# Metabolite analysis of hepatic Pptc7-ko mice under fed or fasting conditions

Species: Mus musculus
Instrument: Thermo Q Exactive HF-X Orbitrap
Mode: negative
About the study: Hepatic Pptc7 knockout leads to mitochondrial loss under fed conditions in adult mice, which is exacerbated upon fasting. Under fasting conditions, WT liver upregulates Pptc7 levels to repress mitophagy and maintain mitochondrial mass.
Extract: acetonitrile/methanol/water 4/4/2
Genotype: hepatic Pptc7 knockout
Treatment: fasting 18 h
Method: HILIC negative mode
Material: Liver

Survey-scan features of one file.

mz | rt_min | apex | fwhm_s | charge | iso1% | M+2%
494.2582 | 1.06 | 1.0e6 | 11 | 1 | 30 | -
244.8968 | 1.07 | 1.7e6 | 4 | - | - | -
356.1032 | 1.07 | 8.4e5 | 4 | - | - | -
243.0441 | 1.07 | 2.3e6 | 10 | 1 | 11 | -
251.0154 | 1.07 | 8.9e5 | 6 | - | - | -
153.9807 | 1.10 | 5.7e6 | 6 | - | - | -
80.9641 | 1.10 | 1.1e6 | 6 | - | - | -
164.0378 | 1.10 | 1.0e6 | 11 | - | - | -
745.5026 | 1.11 | 3.9e6 | 5 | 1 | 48 | -
773.5337 | 1.11 | 3.5e6 | 5 | 1 | 43 | 30
811.5327 | 1.11 | 1.4e6 | 24 | 1 | 32 | -
771.5176 | 1.11 | 1.1e6 | 4 | 1 | 63 | -
407.2800 | 1.11 | 1.0e6 | 33 | - | - | -
492.2422 | 1.11 | 6.1e5 | 14 | - | - | -
304.0784 | 1.12 | 2.3e6 | 7 | 1 | 14 | -
359.1862 | 1.12 | 1.0e6 | 6 | 1 | 26 | -
722.5129 | 1.12 | 6.9e5 | 24 | - | - | -
268.0308 | 1.14 | 1.5e6 | 12 | - | - | -
208.9340 | 1.15 | 1.6e6 | 33 | - | - | -
91.0291 | 1.15 | 1.1e6 | 27 | - | - | -
241.0826 | 1.16 | 2.9e6 | 7 | 1 | 12 | -
810.5294 | 1.16 | 2.6e6 | 19 | - | - | -
196.0278 | 1.16 | 1.8e6 | 16 | - | - | -
186.1128 | 1.16 | 1.3e6 | 8 | - | - | -
474.8535 | 1.16 | 1.2e6 | 52 | - | - | -
345.2067 | 1.16 | 1.2e6 | 7 | 1 | 25 | -
736.4920 | 1.16 | 1.1e6 | 14 | 1 | 46 | -
166.0501 | 1.16 | 1.0e6 | 9 | - | - | -
301.1038 | 1.16 | 9.1e5 | 8 | - | - | -
171.0113 | 1.16 | 8.8e5 | 10 | - | - | -
235.9732 | 1.16 | 7.9e5 | 46 | - | - | -
832.5110 | 1.16 | 7.3e5 | 12 | - | - | -
836.5371 | 1.16 | 6.6e5 | 19 | - | - | -
210.9311 | 1.16 | 6.4e5 | 24 | - | - | -
372.8648 | 1.16 | 6.3e5 | 34 | - | - | -
308.0998 | 1.16 | 4.0e6 | 8 | - | - | -
311.0743 | 1.16 | 2.0e6 | 9 | - | - | -
284.0553 | 1.16 | 1.3e6 | 6 | - | - | -
193.0224 | 1.16 | 9.1e5 | 8 | - | - | -
131.0704 | 1.17 | 5.5e6 | 29 | 1 | 8 | -
242.0488 | 1.17 | 9.9e5 | 19 | - | - | -
158.9382 | 1.19 | 1.4e6 | 78 | - | - | -
91.0291 | 1.19 | 1.0e6 | 7 | - | - | -
220.0280 | 1.19 | 7.3e5 | 16 | - | - | -
456.8430 | 1.19 | 6.4e5 | 52 | - | - | -
167.9309 | 1.20 | 1.9e6 | 6 | - | - | -
169.9280 | 1.20 | 6.4e5 | 5 | - | - | -
115.0026 | 1.22 | 2.6e6 | 10 | - | - | -
187.0241 | 1.24 | 6.4e5 | 22 | - | - | -
129.0183 | 1.27 | 3.1e6 | 19 | - | - | -
85.0284 | 1.27 | 7.1e5 | 24 | - | - | -
206.0122 | 1.29 | 1.6e6 | 16 | - | - | -
313.9307 | 1.30 | 1.2e6 | 36 | - | - | -
95.9334 | 1.30 | 1.0e6 | 6 | - | - | -
209.0449 | 1.30 | 6.5e5 | 33 | - | - | -
195.9349 | 1.31 | 1.6e6 | 5 | - | - | -
111.9564 | 1.32 | 7.6e5 | 6 | - | - | -
135.9700 | 1.33 | 2.9e6 | 7 | - | - | -
371.8680 | 1.34 | 8.5e5 | 35 | - | - | -
91.0291 | 1.35 | 1.0e6 | 7 | - | - | -
500.2863 | 1.35 | 9.9e5 | 10 | - | - | -
112.9705 | 1.36 | 6.7e5 | 5 | - | - | -
91.0291 | 1.39 | 1.1e6 | 7 | - | - | -
135.9700 | 1.40 | 2.9e6 | 5 | - | - | -
79.9563 | 1.40 | 8.8e5 | 7 | - | - | -
235.9531 | 1.41 | 3.9e6 | 43 | - | - | -
296.9795 | 1.41 | 7.0e5 | 4 | - | - | -
115.0390 | 1.44 | 2.9e6 | 31 | - | - | -
140.9676 | 1.44 | 1.2e6 | 11 | - | - | -
122.0318 | 1.44 | 6.4e5 | 17 | - | - | -
352.8575 | 1.46 | 6.3e5 | 35 | - | - | -
370.8684 | 1.47 | 3.4e6 | 35 | - | - | -
580.2925 | 1.47 | 1.9e6 | 13 | 1 | 33 | -
175.0175 | 1.47 | 8.8e5 | 10 | - | - | -
135.9700 | 1.49 | 2.9e6 | 37 | - | - | -
194.0486 | 1.49 | 1.4e6 | 19 | - | - | -
177.0331 | 1.49 | 8.0e5 | 17 | - | - | -
447.1341 | 1.50 | 1.3e6 | 10 | - | - | -
430.8350 | 1.50 | 7.8e5 | 36 | - | - | -
150.0220 | 1.51 | 2.0e6 | 16 | - | - | -
91.0290 | 1.52 | 1.0e6 | 4 | - | - | -
501.2877 | 1.52 | 8.1e5 | 14 | - | - | -
227.0668 | 1.52 | 2.7e6 | 17 | 1 | 11 | -
287.0883 | 1.52 | 9.4e5 | 15 | - | - | -
279.9952 | 1.54 | 1.5e6 | 5 | - | - | -
290.0628 | 1.58 | 3.3e6 | 14 | - | - | -
583.2670 | 1.58 | 1.0e6 | 5 | 1 | 34 | -
243.8989 | 1.58 | 1.0e6 | 7 | - | - | -
294.9850 | 1.58 | 7.0e5 | 7 | - | - | -
231.9430 | 1.59 | 2.5e6 | 5 | - | - | -
162.9390 | 1.59 | 2.4e6 | 6 | - | - | -
209.9486 | 1.59 | 8.4e5 | 4 | - | - | -
486.8760 | 1.59 | 7.6e5 | 4 | - | - | -
317.9018 | 1.59 | 7.0e5 | 8 | - | - | -
147.9620 | 1.59 | 6.1e5 | 33 | - | - | -
161.9127 | 1.60 | 2.7e6 | 5 | - | - | -
316.9209 | 1.60 | 1.6e6 | 5 | - | - | -
401.8983 | 1.60 | 1.6e6 | 4 | - | - | -
599.2625 | 1.60 | 1.1e6 | 5 | 1 | 31 | -
124.9830 | 1.60 | 1.0e6 | 4 | - | - | -
198.9035 | 1.60 | 8.6e5 | 7 | - | - | -
134.8936 | 1.60 | 8.0e5 | 9 | - | - | -
417.8730 | 1.60 | 7.6e5 | 4 | - | - | -
286.0414 | 1.63 | 8.4e5 | 53 | - | - | -
279.1017 | 1.63 | 5.9e5 | 16 | - | - | -
123.9010 | 1.64 | 1.0e6 | 50 | - | - | -
227.9966 | 1.69 | 6.1e5 | 5 | - | - | -
216.9663 | 1.69 | 6.1e5 | 9 | - | - | -
213.0432 | 1.70 | 1.8e6 | 8 | - | - | -
449.1497 | 1.71 | 1.8e6 | 8 | 1 | 23 | -
140.9677 | 1.73 | 5.9e6 | 5 | - | - | -
147.0793 | 1.73 | 6.0e5 | 5 | - | - | -
377.0908 | 1.74 | 3.1e6 | 20 | - | - | -
407.2800 | 1.74 | 1.3e6 | 9 | - | - | -
254.1007 | 1.74 | 6.2e5 | 23 | - | - | -
114.9352 | 1.80 | 2.7e6 | 45 | - | - | -
116.9334 | 1.80 | 1.2e6 | 44 | - | - | -
206.0122 | 1.80 | 9.4e5 | 14 | - | - | -
99.0077 | 1.81 | 2.5e6 | 14 | - | - | -
157.9619 | 1.81 | 1.9e6 | 6 | - | - | -
80.9641 | 1.81 | 1.6e6 | 7 | - | - | -
503.2655 | 1.81 | 2.2e6 | 16 | - | - | -
554.3153 | 1.81 | 1.2e6 | 17 | 1 | 36 | -
241.9407 | 1.81 | 1.1e6 | 5 | - | - | -
479.2649 | 1.81 | 8.9e5 | 15 | - | - | -
477.2491 | 1.81 | 7.4e5 | 10 | - | - | -
94.9796 | 1.83 | 3.8e6 | 75 | - | - | -
79.9563 | 1.83 | 1.2e6 | 9 | - | - | -
72.9920 | 1.84 | 4.3e6 | 9 | - | - | -
504.2684 | 1.84 | 8.0e5 | 15 | - | - | -
100.0030 | 1.85 | 1.4e6 | 9 | - | - | -
165.0549 | 1.85 | 7.7e5 | 14 | - | - | -
457.2807 | 1.87 | 4.0e6 | 13 | 1 | 26 | -
399.2021 | 1.87 | 7.7e5 | 11 | - | - | -
431.2648 | 1.88 | 1.4e6 | 20 | - | - | -
455.2649 | 1.89 | 4.4e6 | 13 | 1 | 28 | -
429.2492 | 1.90 | 1.3e6 | 13 | - | - | -
453.2491 | 1.90 | 9.8e5 | 14 | 1 | 35 | -
84.9501 | 1.91 | 3.5e6 | 3 | - | - | -
143.0704 | 1.92 | 8.4e5 | 7 | - | - | -
528.2636 | 1.92 | 7.8e5 | 23 | - | - | -
129.0183 | 1.94 | 3.2e6 | 28 | - | - | -
159.1018 | 1.94 | 2.4e6 | 5 | - | - | -
145.0497 | 1.94 | 1.1e6 | 5 | - | - | -
132.0737 | 1.94 | 1.0e6 | 12 | - | - | -
209.0449 | 1.94 | 7.4e5 | 26 | - | - | -
151.0392 | 1.94 | 6.5e5 | 14 | - | - | -
275.0690 | 1.94 | 5.9e5 | 14 | - | - | -
351.2179 | 1.95 | 4.5e6 | 9 | 1 | 22 | -
599.3200 | 1.95 | 4.0e6 | 38 | - | - | -
180.0328 | 1.95 | 4.0e6 | 11 | 1 | 9 | -
596.2875 | 1.95 | 3.3e6 | 19 | 1 | 29 | -
517.2842 | 1.95 | 2.4e6 | 16 | 1 | 26 | -
244.1372 | 1.95 | 1.3e6 | 12 | - | - | -
514.0737 | 1.95 | 5.8e5 | 11 | - | - | -
84.9501 | 1.96 | 3.3e6 | 3 | - | - | -
124.0063 | 1.96 | 1.4e6 | 7 | - | - | -
513.5292 | 1.96 | 1.1e6 | 16 | 1 | 28 | -
91.0291 | 1.97 | 1.1e6 | 36 | - | - | -
118.0580 | 2.01 | 3.5e6 | 11 | - | - | -
151.0603 | 2.01 | 3.5e6 | 14 | 1 | 6 | -
84.9501 | 2.01 | 3.4e6 | 3 | - | - | -
80.9158 | 2.01 | 6.1e5 | 18 | - | - | -
555.2720 | 2.03 | 1.2e6 | 9 | - | - | -
385.2231 | 2.03 | 1.0e6 | 12 | - | - | -
197.0422 | 2.05 | 3.0e6 | 21 | - | - | -
137.9856 | 2.05 | 2.1e6 | 26 | - | - | -
254.1759 | 2.05 | 7.1e5 | 13 | - | - | -
345.1704 | 2.06 | 6.9e5 | 5 | - | - | -
349.2017 | 2.07 | 3.1e6 | 9 | - | - | -
256.1914 | 2.07 | 1.1e6 | 14 | - | - | -
103.0026 | 2.07 | 7.8e5 | 9 | - | - | -
171.1018 | 2.07 | 7.7e5 | 31 | - | - | -
136.9903 | 2.08 | 1.4e6 | 307 | - | - | -
509.2886 | 2.08 | 6.2e5 | 8 | - | - | -
261.1342 | 2.09 | 9.1e5 | 7 | - | - | -
350.2051 | 2.09 | 7.3e5 | 8 | - | - | -
191.0191 | 2.10 | 1.2e6 | 2 | - | - | -
154.8758 | 2.10 | 6.9e5 | 33 | - | - | -
129.0547 | 2.11 | 4.1e6 | 11 | 1 | 7 | -
84.9501 | 2.11 | 3.7e6 | 6 | - | - | -
135.9700 | 2.11 | 2.9e6 | 5 | - | - | -
407.2800 | 2.11 | 2.9e6 | 12 | 1 | 27 | -
503.2678 | 2.11 | 1.5e6 | 10 | 1 | 30 | -
857.5179 | 2.11 | 1.4e6 | 28 | 1 | 62 | -
384.1523 | 2.11 | 1.3e6 | 10 | - | - | -
600.3238 | 2.11 | 1.3e6 | 38 | - | - | -
291.0207 | 2.11 | 1.2e6 | 11 | - | - | -
199.0581 | 2.11 | 1.2e6 | 14 | - | - | -
883.5342 | 2.11 | 1.0e6 | 17 | 1 | 50 | -
507.2724 | 2.11 | 9.1e5 | 8 | - | - | -
202.0326 | 2.11 | 8.1e5 | 15 | - | - | -
213.0430 | 2.12 | 1.1e6 | 13 | - | - | -
833.5170 | 2.12 | 6.3e5 | 16 | - | - | -
71.0491 | 2.15 | 9.4e5 | 17 | - | - | -
226.1443 | 2.16 | 1.1e6 | 14 | - | - | -
232.6941 | 2.16 | 1.0e6 | 17 | - | - | -
233.1521 | 2.16 | 8.3e5 | 7 | - | - | -
228.1600 | 2.18 | 1.5e6 | 13 | - | - | -
157.0860 | 2.19 | 1.1e6 | 14 | - | - | -
129.0547 | 2.20 | 3.9e6 | 7 | - | - | -
128.0165 | 2.20 | 3.9e6 | 17 | - | - | -
112.9869 | 2.20 | 2.7e6 | 34 | - | - | -
130.9563 | 2.20 | 1.0e6 | 13 | - | - | -
363.2180 | 2.20 | 7.0e5 | 14 | - | - | -
513.8377 | 2.20 | 6.6e5 | 22 | - | - | -
117.9276 | 2.21 | 2.1e6 | 26 | - | - | -
281.0889 | 2.21 | 1.4e6 | 11 | - | - | -
130.0863 | 2.21 | 1.3e6 | 20 | - | - | -
134.8937 | 2.21 | 1.1e6 | 8 | - | - | -
255.1598 | 2.21 | 9.7e5 | 12 | - | - | -
208.0722 | 2.21 | 8.5e5 | 20 | - | - | -
194.9052 | 2.21 | 7.4e5 | 11 | - | - | -
137.0346 | 2.21 | 7.0e5 | 18 | - | - | -
496.8253 | 2.21 | 6.6e5 | 25 | - | - | -
201.1318 | 2.21 | 6.5e5 | 7 | - | - | -
208.0608 | 2.21 | 5.9e5 | 7 | - | - | -
453.8169 | 2.21 | 5.8e5 | 21 | - | - | -
85.0033 | 2.22 | 2.5e6 | 60 | - | - | -
202.1079 | 2.22 | 7.5e5 | 15 | - | - | -
282.2517 | 2.22 | 6.5e5 | 16 | - | - | -
76.9689 | 2.22 | 5.9e5 | 31 | - | - | -
117.0183 | 2.22 | 5.9e5 | 17 | - | - | -
173.0083 | 2.23 | 4.5e6 | 47 | - | - | -
84.9501 | 2.23 | 4.1e6 | 11 | - | - | -
129.0183 | 2.23 | 3.9e6 | 15 | - | - | -
111.0077 | 2.23 | 2.5e6 | 16 | - | - | -
71.0127 | 2.23 | 1.7e6 | 21 | - | - | -
145.0133 | 2.23 | 1.6e6 | 45 | - | - | -
157.1225 | 2.23 | 1.3e6 | 7 | - | - | -
114.9330 | 2.23 | 1.0e6 | 16 | - | - | -
74.0236 | 2.23 | 8.4e5 | 18 | - | - | -
94.9796 | 2.24 | 5.4e6 | 74 | - | - | -
131.0340 | 2.24 | 3.6e6 | 7 | - | - | -
222.0260 | 2.24 | 1.2e6 | 18 | - | - | -
129.0911 | 2.24 | 8.5e5 | 7 | - | - | -
253.2170 | 2.24 | 7.9e5 | 26 | - | - | -
143.1068 | 2.24 | 7.5e5 | 10 | - | - | -
188.9854 | 2.24 | 6.5e5 | 14 | - | - | -
313.2382 | 2.24 | 6.1e5 | 7 | - | - | -
200.1285 | 2.24 | 5.7e6 | 7 | - | - | -
482.0105 | 2.24 | 5.5e6 | 5 | 1 | 27 | 13
158.0813 | 2.24 | 5.5e6 | 21 | 1 | 9 | -
309.0950 | 2.24 | 5.1e6 | 22 | - | - | -
742.5387 | 2.24 | 4.6e6 | 12 | 1 | 43 | -
142.9976 | 2.24 | 4.5e6 | 20 | 1 | 7 | -
329.1901 | 2.24 | 4.4e6 | 28 | 1 | 17 | -
788.5233 | 2.24 | 3.9e6 | 15 | - | - | -
293.9449 | 2.24 | 3.8e6 | 13 | 1 | 14 | -
206.0816 | 2.24 | 3.5e6 | 17 | 1 | 15 | -
739.5115 | 2.24 | 3.5e6 | 34 | - | - | -
281.2483 | 2.24 | 3.1e6 | 47 | - | - | -
379.2124 | 2.24 | 3.0e6 | 16 | 1 | 25 | -
352.8575 | 2.24 | 2.7e6 | 12 | 1 | 24 | 21
326.0559 | 2.24 | 2.7e6 | 12 | - | - | -
430.8350 | 2.24 | 2.7e6 | 9 | 1 | 32 | 24
494.8278 | 2.24 | 2.6e6 | 21 | 1 | 37 | -
572.8050 | 2.24 | 2.4e6 | 15 | 1 | 40 | 34
274.8798 | 2.24 | 2.3e6 | 13 | - | - | -
199.1697 | 2.24 | 2.2e6 | 15 | - | - | -
530.2790 | 2.24 | 2.2e6 | 26 | 1 | 25 | -
275.9301 | 2.24 | 2.1e6 | 8 | - | - | -
452.8169 | 2.24 | 1.7e6 | 16 | - | - | -
723.4788 | 2.24 | 1.7e6 | 5 | 2 | 71 | -
101.0597 | 2.24 | 1.6e6 | 13 | - | - | -
440.1053 | 2.24 | 1.6e6 | 14 | 1 | 20 | -
463.9994 | 2.24 | 1.5e6 | 6 | - | - | -
313.8975 | 2.24 | 1.5e6 | 11 | - | - | -
379.2517 | 2.24 | 1.4e6 | 14 | 1 | 31 | -
315.1743 | 2.24 | 1.3e6 | 17 | - | - | -
313.1191 | 2.24 | 1.2e6 | 5 | - | - | -
365.2329 | 2.24 | 1.2e6 | 30 | - | - | -
170.0814 | 2.24 | 1.1e6 | 11 | - | - | -
214.9135 | 2.24 | 1.1e6 | 15 | - | - | -
227.2012 | 2.24 | 1.1e6 | 11 | - | - | -
541.9779 | 2.24 | 1.0e6 | 5 | 1 | 29 | -
145.0860 | 2.24 | 1.0e6 | 8 | - | - | -
253.1441 | 2.24 | 1.0e6 | 11 | - | - | -
85.0284 | 2.24 | 9.5e5 | 14 | - | - | -
139.0061 | 2.24 | 9.4e5 | 7 | - | - | -
522.3295 | 2.24 | 9.4e5 | 22 | - | - | -
712.4917 | 2.24 | 9.4e5 | 15 | - | - | -
508.8125 | 2.24 | 9.2e5 | 9 | 1 | 35 | -
736.4909 | 2.24 | 8.9e5 | 6 | - | - | -
434.8063 | 2.24 | 8.9e5 | 21 | - | - | -
192.0658 | 2.24 | 8.1e5 | 9 | - | - | -
571.2887 | 2.24 | 7.7e5 | 6 | - | - | -
190.0537 | 2.24 | 7.7e5 | 8 | - | - | -
328.9635 | 2.24 | 7.7e5 | 9 | - | - | -
229.1441 | 2.24 | 7.5e5 | 8 | - | - | -
227.0224 | 2.24 | 7.2e5 | 6 | - | - | -
792.5483 | 2.24 | 7.2e5 | 12 | - | - | -
171.1383 | 2.24 | 7.0e5 | 10 | - | - | -
632.7719 | 2.24 | 6.9e5 | 13 | - | - | -
429.1974 | 2.24 | 6.8e5 | 8 | - | - | -
377.1967 | 2.24 | 6.7e5 | 6 | - | - | -
196.9018 | 2.24 | 6.7e5 | 16 | - | - | -
490.8018 | 2.24 | 6.7e5 | 8 | - | - | -
269.2484 | 2.24 | 6.6e5 | 11 | - | - | -
250.9862 | 2.24 | 6.6e5 | 10 | - | - | -
242.1394 | 2.24 | 6.6e5 | 13 | - | - | -
439.1940 | 2.24 | 6.5e5 | 25 | - | - | -
346.0628 | 2.24 | 6.4e5 | 25 | - | - | -
257.1755 | 2.24 | 6.2e5 | 10 | - | - | -
216.0144 | 2.24 | 6.0e5 | 18 | - | - | -
115.0754 | 2.24 | 5.9e5 | 20 | - | - | -
131.0704 | 2.25 | 5.1e6 | 14 | 1 | 7 | -
294.9420 | 2.25 | 2.6e6 | 14 | - | - | -
533.1862 | 2.25 | 2.2e6 | 16 | 1 | 22 | -
512.8380 | 2.25 | 2.1e6 | 21 | - | - | -
186.1128 | 2.25 | 1.9e6 | 7 | - | - | -
115.0390 | 2.25 | 1.8e6 | 5 | - | - | -
470.8278 | 2.25 | 1.5e6 | 22 | 1 | 29 | 21
125.0234 | 2.25 | 1.3e6 | 13 | - | - | -
412.8245 | 2.25 | 1.2e6 | 9 | 1 | 39 | -
201.1126 | 2.25 | 1.1e6 | 8 | - | - | -
251.0782 | 2.25 | 1.1e6 | 20 | - | - | -
83.0240 | 2.25 | 8.4e5 | 25 | - | - | -
386.0773 | 2.25 | 7.7e5 | 16 | - | - | -
90.0267 | 2.25 | 5.8e5 | 15 | - | - | -
274.1657 | 2.26 | 9.2e5 | 4 | - | - | -
156.9432 | 2.27 | 9.1e5 | 19 | - | - | -
392.8505 | 2.29 | 2.0e6 | 43 | - | - | -
654.8083 | 2.30 | 6.4e5 | 14 | 1 | 35 | -
234.9755 | 2.30 | 6.4e5 | 22 | - | - | -
185.0117 | 2.30 | 6.2e5 | 22 | - | - | -
452.8718 | 2.31 | 6.4e5 | 15 | - | - | -
155.9460 | 2.31 | 1.2e6 | 25 | - | - | -
374.8394 | 2.31 | 6.6e5 | 22 | - | - | -
183.0152 | 2.32 | 1.6e6 | 12 | - | - | -
135.9700 | 2.33 | 3.3e6 | 26 | - | - | -
435.8606 | 2.33 | 2.5e6 | 39 | - | - | -
392.9050 | 2.33 | 2.4e6 | 19 | 1 | 23 | -
375.8937 | 2.33 | 1.5e6 | 15 | - | - | -
305.0228 | 2.33 | 1.0e6 | 40 | - | - | -
233.9776 | 2.33 | 8.6e5 | 20 | - | - | -
550.3605 | 2.33 | 8.3e5 | 18 | - | - | -
374.9484 | 2.33 | 7.7e5 | 15 | - | - | -
396.8759 | 2.33 | 7.4e5 | 30 | - | - | -
172.0355 | 2.34 | 1.6e6 | 11 | - | - | -
142.0137 | 2.34 | 1.1e6 | 32 | - | - | -
174.9608 | 2.34 | 9.6e5 | 22 | - | - | -
215.0415 | 2.34 | 9.3e5 | 11 | - | - | -
97.0033 | 2.36 | 2.2e6 | 9 | - | - | -
84.9501 | 2.37 | 3.8e6 | 9 | - | - | -
129.0183 | 2.37 | 2.8e6 | 8 | - | - | -
112.0142 | 2.37 | 1.4e6 | 22 | - | - | -
594.7876 | 2.37 | 9.9e5 | 19 | 1 | 45 | -
173.9566 | 2.38 | 6.0e6 | 26 | - | - | -
174.9539 | 2.38 | 3.9e6 | 22 | - | - | -
254.9607 | 2.38 | 3.7e6 | 30 | - | - | -
147.0289 | 2.38 | 2.7e6 | 9 | - | - | -
314.8732 | 2.38 | 2.7e6 | 34 | - | - | -
332.8837 | 2.38 | 2.3e6 | 36 | - | - | -
249.0626 | 2.38 | 2.1e6 | 25 | - | - | -
254.9062 | 2.38 | 2.0e6 | 41 | - | - | -
414.8868 | 2.38 | 1.9e6 | 17 | 1 | 26 | -
315.9267 | 2.38 | 1.9e6 | 16 | - | - | -
135.0433 | 2.38 | 1.9e6 | 21 | - | - | -
474.8533 | 2.38 | 1.9e6 | 30 | 1 | 31 | 21
107.0352 | 2.38 | 1.8e6 | 22 | - | - | -
336.9094 | 2.38 | 1.7e6 | 17 | 1 | 19 | -
436.8571 | 2.38 | 1.6e6 | 27 | - | - | -
396.9305 | 2.38 | 1.3e6 | 24 | - | - | -
195.0867 | 2.38 | 1.2e6 | 20 | - | - | -
456.8432 | 2.38 | 9.8e5 | 28 | - | - | -
376.8903 | 2.38 | 8.3e5 | 14 | - | - | -
330.9014 | 2.38 | 7.7e5 | 20 | - | - | -
146.9074 | 2.38 | 6.7e5 | 16 | - | - | -
276.9426 | 2.38 | 6.3e5 | 18 | - | - | -
408.0588 | 2.38 | 5.8e5 | 14 | - | - | -
450.8349 | 2.38 | 5.8e5 | 22 | - | - | -
336.9636 | 2.39 | 6.7e5 | 11 | - | - | -
133.9456 | 2.41 | 1.3e6 | 13 | - | - | -
516.8097 | 2.41 | 1.0e6 | 30 | - | - | -
513.5276 | 2.41 | 9.7e5 | 9 | 1 | 32 | -
228.1600 | 2.41 | 9.3e5 | 10 | - | - | -
534.8199 | 2.41 | 8.1e5 | 19 | 1 | 34 | -
337.2358 | 2.41 | 7.0e5 | 72 | - | - | -
310.0988 | 2.41 | 6.0e5 | 22 | - | - | -
596.2876 | 2.42 | 2.5e6 | 16 | - | - | -
114.9352 | 2.42 | 1.4e6 | 5 | - | - | -
91.0291 | 2.42 | 1.1e6 | 16 | - | - | -
226.1443 | 2.42 | 7.4e5 | 9 | - | - | -
312.0948 | 2.42 | 6.7e5 | 16 | - | - | -
295.0415 | 2.42 | 6.7e5 | 24 | - | - | -
134.1455 | 2.46 | 9.2e5 | 9 | - | - | -
597.2900 | 2.46 | 7.9e5 | 11 | - | - | -
599.2620 | 2.49 | 7.0e5 | 13 | 1 | 29 | -
384.1522 | 2.50 | 2.5e6 | 9 | 1 | 15 | -
114.9352 | 2.50 | 1.3e6 | 5 | - | - | -
370.1000 | 2.50 | 1.3e6 | 8 | - | - | -
116.9716 | 2.53 | 1.1e6 | 13 | - | - | -
515.0307 | 2.53 | 7.8e5 | 12 | - | - | -
117.1360 | 2.53 | 6.4e5 | 2 | - | - | -
99.0077 | 2.54 | 2.0e6 | 8 | - | - | -
114.9352 | 2.54 | 1.4e6 | 6 | - | - | -
119.9459 | 2.56 | 1.2e6 | 25 | - | - | -
123.9011 | 2.57 | 8.9e5 | 36 | - | - | -
208.9340 | 2.58 | 2.4e6 | 24 | - | - | -
